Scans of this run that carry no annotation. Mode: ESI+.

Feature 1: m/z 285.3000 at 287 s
267.272  21, 266.264  14, 253.079  6, 241.227  32, 240.231  100, 224.099  14, 223.962  9, 197.949  16, 181.018  23, 167.056  28, 153.088  28, 139.009  38.

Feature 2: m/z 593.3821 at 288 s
591.475  69, 591.376  64, 591.343  100, 591.311  62, 539.803  69, 519.319  58, 516.046  62, 457.185  65, 393.186  59, 321.156  61, 257.812  64, 249.140  59, 191.095  69, 155.097  62.

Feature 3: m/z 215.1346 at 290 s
215.131  67, 213.078  73, 197.232  54, 193.002  49, 174.990  100, 169.123  56, 153.133  52, 152.132  54, 152.073  46, 128.107  70, 126.887  74, 106.060  53, 105.071  67, 105.054  98.

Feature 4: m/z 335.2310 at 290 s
333.210  100, 317.213  52, 315.677  41, 311.065  48, 310.031  40, 273.072  40, 259.171  40, 245.073  34, 244.096  40, 237.153  48, 231.164  37, 211.081  39, 150.993  42, 141.034  60.

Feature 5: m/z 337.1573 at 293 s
337.160  27, 335.240  29, 335.216  100, 335.192  56, 316.182  39, 295.129  56, 283.134  35, 279.099  35, 277.115  30, 220.857  29, 205.079  30, 202.765  38, 198.069  35, 193.987  38.

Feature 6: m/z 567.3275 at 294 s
565.356  100, 564.360  28, 564.311  34, 511.274  27, 510.149  25, 412.966  27, 406.184  33, 353.247  26, 253.947  28, 223.126  32, 219.089  28, 181.050  26, 140.066  32, 109.067  30.

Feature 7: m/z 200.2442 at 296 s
189.093  80, 184.099  100, 182.954  64, 158.008  100, 155.146  27, 155.107  40, 153.125  67, 140.980  87, 110.944  98, 101.975  82.

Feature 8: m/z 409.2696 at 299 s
407.256  100, 389.184  37, 374.439  51, 373.165  44, 368.425  35, 359.239  35, 350.146  40, 324.224  67, 257.119  36, 257.043  47, 255.147  39, 253.998  56, 217.097  33, 103.083  34.

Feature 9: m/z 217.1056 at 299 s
217.105  100, 208.076  18, 199.006  16, 186.927  12, 176.004  17, 113.092  7.

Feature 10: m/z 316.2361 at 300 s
298.166  88, 290.172  92, 281.270  90, 280.288  66, 277.109  66, 272.996  80, 256.112  84, 254.027  80, 249.087  68, 228.094  100, 159.115  68, 135.005  84, 122.105  92, 111.051  92.

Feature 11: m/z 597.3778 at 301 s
595.343  100, 595.296  49, 541.201  49, 498.423  67, 410.217  49, 383.925  47, 373.065  51, 348.004  47, 341.891  51, 335.176  47, 263.027  60, 223.090  54, 187.052  60, 118.044  67.

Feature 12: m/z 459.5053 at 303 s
457.394  12, 396.667  11, 394.134  12, 329.910  11, 316.154  11, 315.168  17, 245.111  11, 233.119  12, 231.254  26, 230.246  100, 215.195  12, 213.229  15, 212.226  23, 205.105  14.

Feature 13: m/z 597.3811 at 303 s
595.347  100, 595.313  31, 572.022  32, 555.118  31, 494.725  33, 473.295  37, 463.342  29, 381.192  29, 363.244  30, 292.125  34, 230.251  39, 168.097  30, 154.092  31, 107.087  37.

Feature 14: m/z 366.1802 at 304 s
364.326  73, 364.170  75, 363.195  79, 320.265  65, 308.134  58, 293.170  69, 283.801  58, 270.179  75, 262.221  100, 260.966  67, 241.222  63, 216.013  54, 210.039  63, 195.946  60.

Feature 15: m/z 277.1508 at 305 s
275.223  47, 275.157  55, 261.175  55, 257.237  42, 231.139  100, 177.125  47, 176.096  78, 175.104  41, 148.092  66, 133.106  53, 119.091  78, 112.137  61.

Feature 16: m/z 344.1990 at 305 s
284.032  20, 240.262  32, 240.237  28, 213.110  19, 201.173  20, 201.001  18, 185.119  19, 180.871  20, 163.022  28, 162.020  100, 112.074  23, 105.075  20, 102.097  21, 93.069  20.

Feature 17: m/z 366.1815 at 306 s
352.070  62, 328.729  69, 315.210  71, 309.950  62, 288.172  84, 278.110  78, 270.882  73, 268.122  60, 262.008  87, 210.818  82, 157.078  100, 107.085  87, 98.977  82, 97.089  66.

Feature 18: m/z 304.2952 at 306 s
302.193  100, 286.262  56, 273.019  55, 269.251  53, 244.861  69, 239.082  53, 230.251  53, 211.093  71, 204.153  76, 165.048  56, 141.069  53, 137.096  73, 103.937  60, 97.855  68.

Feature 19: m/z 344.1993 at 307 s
342.126  22, 328.184  21, 324.184  17, 284.780  18, 246.893  19, 245.092  9, 244.121  21, 242.231  17, 240.228  69, 240.108  3, 239.156  21, 232.103  13, 164.015  22, 162.017  100.

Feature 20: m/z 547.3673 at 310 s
547.363  100, 545.345  71, 545.265  38, 545.152  48, 529.491  46, 527.373  37, 491.344  41, 447.303  41, 371.233  38, 331.140  36, 224.141  47, 217.147  37, 193.121  37, 156.879  36.

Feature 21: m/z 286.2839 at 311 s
284.300  26, 274.946  24, 274.132  25, 271.975  23, 268.261  100, 267.201  25, 253.183  35, 229.216  30, 225.144  25, 222.214  23, 207.133  20, 163.015  23, 149.128  14, 95.092  26.

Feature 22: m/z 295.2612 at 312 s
293.245  52, 293.210  55, 275.247  38, 272.076  33, 237.144  24, 227.055  25, 195.070  31, 161.139  27, 160.133  100, 142.121  29, 139.009  30, 127.112  36, 108.091  30, 77.013  25.

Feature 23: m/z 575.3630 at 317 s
573.338  48, 557.330  100, 539.311  73, 435.230  36, 416.236  51, 415.228  69, 401.249  33, 397.221  54, 388.245  45, 387.237  85, 369.226  36, 245.139  74, 227.127  60, 157.960  32.

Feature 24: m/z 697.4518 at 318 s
664.341  83, 643.008  96, 538.329  94, 529.473  81, 509.336  91, 503.334  94, 444.970  77, 342.108  81, 341.210  75, 268.262  89, 259.178  100, 259.130  81, 250.105  85, 213.130  81.

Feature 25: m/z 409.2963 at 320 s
407.240  100, 391.208  66, 379.174  76, 355.037  79, 299.184  89, 277.221  81, 270.156  64, 258.173  73, 196.133  66, 181.050  77, 167.082  81, 157.081  79, 133.067  68, 109.100  69.

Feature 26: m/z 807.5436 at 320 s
439.203  11, 438.207  8, 435.276  9, 432.159  7, 411.253  7, 395.320  8, 394.313  41, 393.307  100, 371.345  7, 337.316  8, 335.305  17, 316.770  7, 268.259  19, 165.133  7.

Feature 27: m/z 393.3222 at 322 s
391.168  79, 389.477  65, 362.175  100, 360.869  68, 352.193  73, 344.021  56, 337.906  73, 290.246  76, 268.251  60, 236.082  84, 212.028  70, 189.016  87, 166.984  64, 132.961  64.

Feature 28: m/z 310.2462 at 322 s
308.180  74, 271.263  92, 268.263  92, 267.155  74, 260.866  78, 230.287  82, 218.957  84, 194.126  90, 176.001  86, 175.107  100, 156.988  98, 149.135  74, 137.094  94, 82.077  74.

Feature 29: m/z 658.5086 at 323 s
655.351  12, 603.255  13, 437.205  12, 393.316  12, 386.213  13, 374.989  14, 318.906  12, 312.246  12, 311.234  18, 310.235  100, 245.148  14, 227.055  14, 213.078  12, 142.943  14.

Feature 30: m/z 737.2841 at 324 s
735.274  100, 734.421  93, 731.405  78, 716.024  90, 697.439  83, 646.221  72, 447.240  75, 419.234  90, 396.924  72, 371.107  77, 333.167  95, 167.082  73, 129.990  77, 86.103  82.

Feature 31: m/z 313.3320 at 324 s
311.163  42, 268.261  100, 263.153  30, 261.216  30, 253.142  27, 249.187  33, 236.125  45, 232.096  37, 206.083  29, 181.053  26, 174.788  38, 155.104  30, 139.065  30, 128.992  38.

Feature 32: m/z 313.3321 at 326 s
295.218  36, 280.235  35, 279.233  98, 270.968  34, 268.263  100, 261.232  36, 253.136  40, 252.136  46, 249.219  43, 201.987  40, 199.062  40, 183.134  44, 150.087  37, 121.841  35.

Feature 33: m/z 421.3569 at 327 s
419.271  24, 419.237  11, 401.226  18, 380.187  14, 363.149  21, 335.187  11, 319.280  51, 318.280  100, 308.187  15, 307.129  13, 296.207  11, 252.165  10, 177.058  15, 123.048  17.

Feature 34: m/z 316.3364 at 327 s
314.323  69, 278.193  89, 277.171  69, 275.124  56, 269.277  83, 263.993  37, 263.021  100, 247.046  54, 241.102  82, 227.061  87, 223.887  67, 134.998  54, 126.102  89, 105.034  50.

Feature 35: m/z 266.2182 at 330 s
246.018  24, 232.194  26, 219.178  100, 207.173  86, 189.877  64, 179.018  72, 103.885  76.

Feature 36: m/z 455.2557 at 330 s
453.351  88, 453.288  73, 448.984  66, 437.217  71, 400.055  75, 394.221  66, 385.236  71, 361.653  73, 311.223  100, 271.181  68, 251.133  76, 240.148  78, 217.194  66, 133.062  95.

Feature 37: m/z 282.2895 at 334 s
272.112  68, 265.251  61, 264.276  85, 252.275  73, 236.051  89, 223.167  53, 220.122  77, 208.088  82, 193.043  48, 163.149  76, 153.130  53, 137.059  56, 117.050  53, 109.103  100.

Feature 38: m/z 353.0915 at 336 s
351.290  20, 314.115  18, 313.178  15, 312.122  47, 311.124  100, 293.047  16, 267.034  15, 239.113  19, 218.168  19, 209.917  20, 195.092  18, 185.983  19, 173.156  21, 107.087  23.

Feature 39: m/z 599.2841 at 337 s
597.356  87, 597.262  62, 585.811  58, 440.206  69, 429.256  72, 337.278  100, 312.132  85, 311.181  54, 311.122  99, 290.840  59, 253.151  69, 215.087  56, 142.947  74, 111.090  58.

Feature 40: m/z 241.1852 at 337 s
226.213  69, 221.180  65, 208.162  82, 206.194  61, 201.125  67, 199.120  69, 180.039  63, 177.161  100, 170.971  96, 167.079  53, 112.997  98.

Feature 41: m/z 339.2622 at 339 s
337.106  100, 335.201  19, 328.249  18, 299.177  27, 294.285  25, 280.101  18, 273.187  29, 238.240  17, 191.151  26, 185.883  20, 180.101  17, 175.951  25, 153.091  20, 99.117  25.

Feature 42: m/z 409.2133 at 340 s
407.203  85, 392.188  81, 390.177  83, 371.184  78, 365.139  83, 348.164  81, 343.128  85, 326.650  78, 322.216  83, 273.121  100, 191.115  81, 183.112  83, 162.139  95, 95.049  81.

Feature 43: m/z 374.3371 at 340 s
371.061  84, 365.694  58, 306.794  58, 270.264  65, 256.236  77, 255.229  100, 251.887  58, 249.140  52, 228.115  72, 227.145  62, 212.074  58, 169.043  56, 133.934  75, 98.874  62.

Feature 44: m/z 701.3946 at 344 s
699.310  65, 698.388  100, 681.366  60, 608.099  62, 573.331  60, 568.324  86, 539.332  63, 509.327  67, 397.253  68, 315.228  65, 272.132  84, 184.126  67, 137.101  79, 128.956  71.

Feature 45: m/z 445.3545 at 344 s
431.080  28, 427.312  35, 427.283  30, 408.465  27, 378.206  25, 378.152  29, 365.245  43, 362.118  26, 344.264  28, 342.273  100, 316.862  25, 151.137  48, 149.099  26, 102.131  30.

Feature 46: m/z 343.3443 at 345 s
341.188  44, 327.297  39, 327.244  40, 292.107  48, 283.280  39, 282.282  100, 281.248  37, 265.177  49, 244.886  41, 240.239  56, 238.215  41, 221.233  34, 179.098  38, 178.135  58.

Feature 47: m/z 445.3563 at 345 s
443.236  72, 427.242  44, 342.270  44, 321.134  52, 311.254  42, 311.125  100, 282.177  58, 267.184  48, 261.203  61, 209.047  42, 201.170  60, 195.169  58, 189.860  49, 135.083  46.

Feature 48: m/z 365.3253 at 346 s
363.259  65, 363.183  100, 349.245  76, 345.210  61, 325.188  78, 325.145  69, 323.113  54, 320.293  63, 320.144  96, 285.099  61, 274.079  54, 257.189  59, 226.099  52, 212.146  78.

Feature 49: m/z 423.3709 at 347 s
364.063  6, 337.014  6, 321.296  20, 320.293  100, 319.716  7, 295.248  6, 259.133  5, 222.187  6, 196.010  7, 177.132  7, 109.105  6, 105.072  6, 95.087  6, 91.075  6.

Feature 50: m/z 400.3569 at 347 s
391.699  67, 386.690  100, 377.204  70, 369.127  90, 346.783  70, 329.086  70, 327.100  63, 311.117  87, 281.247  73, 225.086  68, 191.093  65, 155.801  72, 109.100  70, 99.046  75.

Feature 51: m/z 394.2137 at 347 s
392.153  69, 377.270  67, 375.247  96, 329.237  90, 325.145  71, 317.199  80, 310.995  80, 291.122  76, 280.728  65, 277.211  90, 264.174  100, 237.095  84, 207.933  69, 107.964  82.

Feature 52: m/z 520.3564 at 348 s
518.345  49, 504.345  58, 408.972  54, 406.168  60, 225.095  52, 207.809  54, 197.121  57, 184.069  80, 163.111  49, 126.001  100, 119.084  51, 109.065  51, 104.106  63, 98.987  61.

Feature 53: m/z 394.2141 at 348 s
377.320  87, 374.234  53, 362.092  80, 359.197  61, 355.874  72, 311.262  100, 228.015  61, 208.993  83, 197.132  61, 193.054  53, 184.878  72, 149.096  56, 139.986  59, 124.123  50.

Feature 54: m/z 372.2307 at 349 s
370.283  27, 366.170  36, 355.289  26, 352.178  29, 345.033  20, 313.358  32, 313.132  32, 308.138  24, 304.884  25, 298.224  32, 268.260  19, 228.127  19, 197.048  33, 162.021  100.

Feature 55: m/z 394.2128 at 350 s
385.204  98, 377.324  80, 349.137  78, 337.138  77, 305.214  92, 295.225  73, 292.220  87, 286.142  77, 271.922  73, 264.129  83, 225.101  75, 223.096  77, 211.081  100, 150.028  88.

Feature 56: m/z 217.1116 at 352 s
215.154  86, 215.096  100, 200.062  77, 179.146  77, 135.005  75, 114.983  43, 87.103  82.

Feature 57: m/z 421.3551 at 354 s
411.253  75, 409.704  73, 393.659  100, 388.755  60, 379.170  67, 296.297  60, 290.172  64, 277.960  66, 267.067  84, 187.147  58, 148.814  87, 143.104  67, 126.050  79, 105.068  63.

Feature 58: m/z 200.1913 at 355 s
198.175  79, 161.127  79, 128.955  75, 125.131  79, 114.091  100, 109.113  100, 99.030  50.

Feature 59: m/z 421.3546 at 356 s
391.294  39, 379.158  37, 378.357  36, 377.219  39, 375.185  39, 370.198  40, 363.334  37, 333.160  34, 319.275  34, 318.274  100, 304.130  37, 296.294  34, 291.010  37, 201.032  53.

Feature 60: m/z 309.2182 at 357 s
307.220  54, 291.195  100, 274.118  70, 271.036  65, 235.086  68, 201.131  63, 195.123  46, 194.123  59, 193.123  83, 165.087  27, 158.090  79, 155.104  49, 133.101  57, 85.912  70.

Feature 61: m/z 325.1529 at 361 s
320.318  60, 309.246  68, 307.261  74, 267.275  55, 265.252  58, 258.310  65, 251.227  66, 245.048  100, 244.173  66, 242.035  50, 238.055  84, 155.920  81, 142.933  60, 88.097  77.

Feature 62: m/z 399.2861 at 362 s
397.304  19, 397.266  28, 397.225  18, 383.152  17, 357.155  40, 356.152  28, 298.303  22, 297.300  40, 296.293  100, 240.030  22, 227.117  18, 155.945  16, 133.922  22, 95.086  18.

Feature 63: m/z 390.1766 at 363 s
368.065  28, 367.133  57, 355.025  33, 351.133  24, 349.140  100, 348.657  29, 336.061  40, 324.696  26, 287.206  35, 259.155  30, 223.137  41, 209.111  37, 202.968  29, 189.098  24.

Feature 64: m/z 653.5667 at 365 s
651.421  7, 600.022  10, 479.278  6, 425.720  7, 372.214  6, 363.242  6, 357.145  8, 341.404  7, 341.240  6, 339.268  19, 338.265  100, 337.094  12, 184.075  7, 99.097  7.

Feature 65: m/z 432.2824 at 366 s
432.282  42, 430.285  68, 429.197  46, 424.284  42, 415.209  40, 403.176  32, 386.685  40, 349.166  35, 349.121  32, 345.139  32, 339.238  35, 295.115  54, 225.154  100, 139.079  41.

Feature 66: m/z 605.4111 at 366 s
603.357  29, 571.825  36, 570.042  50, 556.308  29, 548.394  29, 545.318  30, 485.897  40, 439.191  29, 338.268  100, 295.176  28, 289.155  30, 227.204  34, 177.103  40, 154.097  29.

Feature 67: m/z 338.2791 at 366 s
320.250  61, 279.195  46, 277.164  80, 275.288  68, 243.204  66, 236.044  80, 225.184  88, 202.926  75, 184.204  82, 135.120  86, 135.004  68, 125.956  100, 123.131  21.

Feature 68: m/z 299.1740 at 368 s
295.261  64, 258.265  48, 257.246  52, 232.023  49, 228.941  38, 221.096  59, 212.097  100, 210.122  55, 195.987  42, 187.037  59, 167.043  55, 163.144  46, 137.093  46, 124.122  43.

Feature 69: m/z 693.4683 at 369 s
691.384  79, 686.647  100, 637.864  85, 600.086  82, 581.723  71, 560.352  79, 537.705  97, 492.689  78, 450.245  77, 428.257  71, 318.195  75, 177.150  71, 127.113  74, 124.082  71.

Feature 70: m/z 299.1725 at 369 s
297.252  62, 283.227  69, 269.864  65, 258.257  58, 257.247  100, 247.158  74, 234.007  58, 220.987  77, 219.991  53, 181.122  52, 169.123  55, 125.091  52, 115.060  97, 103.075  75.

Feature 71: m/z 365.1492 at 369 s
363.152  77, 363.122  92, 349.241  79, 325.137  71, 323.213  67, 306.121  77, 297.176  71, 296.004  77, 282.966  100, 259.870  88, 208.030  37, 174.893  63, 149.023  85, 131.036  50.

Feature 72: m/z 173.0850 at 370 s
171.140  55, 167.973  56, 148.019  81, 140.951  44, 135.115  52, 130.011  67, 129.116  100.

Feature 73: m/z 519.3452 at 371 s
517.330  100, 515.253  25, 510.085  29, 482.223  27, 358.242  29, 331.700  31, 323.173  25, 270.977  30, 270.080  27, 247.017  25, 245.135  26, 235.079  27, 226.886  24, 133.085  26.

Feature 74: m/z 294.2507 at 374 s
277.217  18, 274.214  21, 274.164  21, 259.203  18, 247.139  20, 235.049  20, 231.205  20, 195.125  17, 179.146  31, 160.132  100, 149.023  25, 133.094  29, 117.010  23, 104.061  18.

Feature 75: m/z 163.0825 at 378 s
161.105  100, 160.884  49, 146.086  57, 106.043  42, 105.035  96, 91.054  63.

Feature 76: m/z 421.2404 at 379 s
405.798  4, 352.936  4, 343.280  6, 342.268  19, 341.390  4, 341.266  100, 317.290  6, 303.803  5, 225.094  5, 207.155  5, 204.190  4, 179.169  4, 149.032  4, 78.094  4.

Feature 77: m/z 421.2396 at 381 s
415.671  3, 405.261  2, 383.203  3, 343.272  2, 342.267  21, 341.266  100, 341.122  2, 320.300  2, 283.857  3, 282.983  3, 256.101  2, 241.120  2, 166.170  3, 152.137  3.

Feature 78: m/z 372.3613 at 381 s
353.168  27, 338.034  25, 334.050  23, 311.312  37, 310.308  22, 284.261  36, 283.261  100, 280.157  30, 271.157  26, 237.092  23, 235.238  21, 214.075  20, 193.162  21, 143.910  27.

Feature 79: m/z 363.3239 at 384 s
361.239  60, 359.211  49, 316.164  72, 306.341  84, 265.135  100, 257.246  79, 241.175  95, 232.072  56, 202.156  65, 195.122  100, 133.943  21.

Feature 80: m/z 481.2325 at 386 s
463.302  60, 447.273  55, 441.161  72, 437.201  56, 389.292  57, 358.103  62, 341.305  55, 283.260  100, 269.176  67, 244.161  62, 241.153  65, 193.184  55, 189.046  52, 159.957  51.

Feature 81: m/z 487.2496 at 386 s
485.480  59, 472.257  74, 407.342  100, 404.180  53, 384.193  72, 383.273  76, 373.194  50, 363.247  50, 338.337  50, 333.195  50, 294.886  48, 216.923  55, 189.092  49, 142.945  69.

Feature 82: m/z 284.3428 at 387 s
268.760  63, 267.226  63, 257.131  47, 248.251  88, 243.232  61, 240.227  54, 224.122  96, 212.993  86, 211.245  70, 180.143  82, 138.064  58, 118.999  67, 109.100  100, 99.079  79.

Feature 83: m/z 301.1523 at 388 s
294.305  100, 285.173  61, 274.121  46, 246.074  59, 245.082  65, 245.035  52, 243.126  83, 239.260  46, 233.110  51, 229.026  46, 219.204  59, 203.091  52, 190.928  45, 180.098  59.

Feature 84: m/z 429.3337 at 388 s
427.797  39, 427.369  34, 390.145  32, 372.299  43, 353.995  30, 347.169  30, 339.161  39, 310.280  58, 309.279  100, 227.201  30, 225.223  32, 180.819  36, 178.087  29, 137.180  31.

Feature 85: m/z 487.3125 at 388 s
485.283  18, 450.667  13, 408.337  40, 408.155  12, 407.335  100, 368.676  16, 365.131  12, 358.201  14, 319.270  15, 257.195  12, 239.147  23, 213.228  18, 146.098  11, 133.085  15.

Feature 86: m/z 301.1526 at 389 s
299.190  77, 284.236  68, 278.050  72, 269.956  93, 265.988  95, 261.029  81, 258.246  77, 257.160  91, 244.108  49, 229.207  58, 225.133  23, 152.048  30, 112.087  100, 103.032  30.

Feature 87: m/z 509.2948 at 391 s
507.298  17, 493.334  12, 431.318  12, 430.314  13, 429.317  100, 419.159  8, 312.836  10, 291.250  8, 276.263  8, 227.197  7, 208.087  7, 207.147  7, 126.849  7, 121.097  7.

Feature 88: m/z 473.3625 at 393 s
471.337  59, 471.305  67, 456.180  64, 391.100  67, 369.157  91, 336.936  58, 327.268  83, 283.977  100, 263.178  65, 203.991  83, 198.954  67, 133.083  59, 122.155  72, 101.058  75.

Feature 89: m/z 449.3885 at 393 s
431.232  70, 429.098  60, 401.165  61, 397.708  62, 367.141  60, 302.981  54, 291.050  54, 283.173  100, 265.158  57, 255.945  58, 202.986  66, 133.094  60, 124.082  60, 109.098  71.

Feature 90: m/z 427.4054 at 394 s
407.223  5, 361.202  5, 341.960  5, 325.329  24, 324.839  5, 324.325  100, 309.279  5, 257.888  5, 257.086  5, 246.033  5, 233.167  5, 145.075  5, 124.891  4, 113.897  5.

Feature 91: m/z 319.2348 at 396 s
317.255  72, 317.219  68, 317.049  98, 299.228  64, 298.148  90, 279.166  84, 263.873  74, 245.257  78, 245.201  86, 179.964  100, 179.071  76, 161.132  74, 160.131  92.

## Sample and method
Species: Homo sapiens
Acquired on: maXis
Method: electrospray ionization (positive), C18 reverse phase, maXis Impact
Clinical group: healthy
Extract: ethanol-water (1:1)
Material: skin swab
Title: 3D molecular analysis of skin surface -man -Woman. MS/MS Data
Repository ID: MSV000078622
